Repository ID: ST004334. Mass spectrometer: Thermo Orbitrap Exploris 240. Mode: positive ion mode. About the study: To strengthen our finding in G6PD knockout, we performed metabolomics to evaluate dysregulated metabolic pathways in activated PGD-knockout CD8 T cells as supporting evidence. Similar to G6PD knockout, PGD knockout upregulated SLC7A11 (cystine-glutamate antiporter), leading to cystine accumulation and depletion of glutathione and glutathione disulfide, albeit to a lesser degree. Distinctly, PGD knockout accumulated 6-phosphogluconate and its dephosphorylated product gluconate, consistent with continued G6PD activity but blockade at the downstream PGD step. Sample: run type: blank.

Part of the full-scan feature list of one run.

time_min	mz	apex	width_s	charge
4.69	157.130	1.3e4	15	-
4.69	131.106	6.3e3	141	-
4.69	478.793	4.6e3	58	-
4.72	171.144	2.2e4	21	-
4.72	171.157	1.0e4	13	-
4.72	158.130	7.0e3	49	-
4.72	200.894	6.1e3	13	-
4.72	173.200	6.1e3	36	-
4.72	202.926	4.9e3	31	-
4.72	184.186	4.3e3	15	-
4.72	181.039	4.2e3	17	-
4.72	198.148	4.0e3	25	-
4.75	300.201	7.0e4	9	-
4.75	212.212	5.5e4	38	-
4.75	391.284	4.6e4	9	1
4.75	156.149	4.4e4	68	-
4.75	218.071	4.2e4	46	-
4.75	143.154	4.2e4	58	-
4.75	201.159	3.6e4	29	-
4.75	216.055	2.8e4	54	-
4.75	396.848	2.7e4	114	-
4.75	144.138	2.3e4	42	-
4.75	154.122	2.0e4	15	-
4.75	145.169	1.9e4	42	-
4.75	220.069	1.8e4	40	-
4.75	328.200	1.5e4	9	-
4.75	153.138	1.4e4	29	-
4.75	219.104	1.4e4	56	-
4.75	211.180	1.2e4	40	-
4.75	172.146	1.2e4	17	-
4.75	218.053	9.3e3	64	-
4.75	366.873	9.0e3	160	-
4.75	165.138	8.7e3	74	-
4.75	262.097	8.6e3	101	-
4.75	266.880	7.9e3	104	-
4.75	348.176	7.8e3	7	-
4.75	228.207	7.6e3	13	-
4.75	388.855	7.4e3	129	-
4.75	229.190	7.0e3	38	-
4.75	300.927	6.2e3	52	-
4.75	267.975	5.1e3	25	-
4.75	193.169	4.7e3	52	-
4.75	306.154	4.7e3	44	-
4.75	172.109	4.6e3	9	-
4.75	202.084	4.4e3	21	-
4.75	224.007	4.1e3	7	-
4.75	267.009	4.0e3	15	-
4.75	378.905	3.9e3	31	-
4.79	223.191	8.0e4	40	1
4.79	251.222	4.7e4	52	1
4.79	277.108	3.4e4	76	-
4.79	171.145	3.2e4	13	-
4.79	139.126	2.6e4	38	-
4.79	255.111	2.1e4	52	-
4.79	157.138	2.1e4	40	-
4.79	257.126	1.9e4	65	-
4.79	306.857	1.5e4	149	-
4.79	372.829	1.3e4	129	-
4.79	261.095	9.8e3	48	-
4.79	237.096	8.7e3	50	-
4.79	259.122	7.0e3	106	-
4.79	442.814	6.4e3	71	-
4.79	208.180	5.9e3	40	-
4.79	292.144	4.8e3	23	-
4.79	155.117	4.5e3	23	-
4.79	268.877	4.3e3	23	-
4.79	199.143	4.3e3	31	-
4.79	182.038	4.1e3	15	-
4.79	404.829	4.0e3	40	-
4.82	139.120	3.0e4	33	-
4.82	157.130	2.2e4	27	-
4.82	202.072	6.9e3	141	-
4.82	190.041	5.7e3	27	-
4.82	328.157	4.8e3	60	-
4.85	125.107	1.1e5	37	1
4.85	157.139	1.4e4	25	-
4.85	157.140	8.2e3	31	-
4.88	157.129	1.7e4	19	-
4.88	167.150	5.5e3	48	-
4.88	125.989	5.4e3	16	-
4.88	320.873	4.7e3	79	-
4.88	242.861	4.4e3	31	-
4.92	140.107	4.3e4	38	-
4.92	177.044	3.2e4	40	-
4.92	139.119	2.7e4	25	-
4.92	142.141	2.3e4	40	-
4.92	304.899	2.1e4	137	-
4.92	279.106	1.3e4	85	-
4.92	333.170	7.9e3	35	-
4.92	233.064	7.4e3	56	-
4.92	179.163	3.8e3	16	-
4.95	259.097	1.9e4	83	-
4.95	326.881	1.5e4	137	-
4.95	231.066	1.5e4	54	-
4.95	162.913	7.1e3	170	-
4.95	464.796	4.1e3	16	-
4.95	264.095	3.9e3	37	-
4.98	120.983	7.8e3	58	-
4.98	213.215	4.7e3	17	-
4.98	342.854	4.4e3	58	-
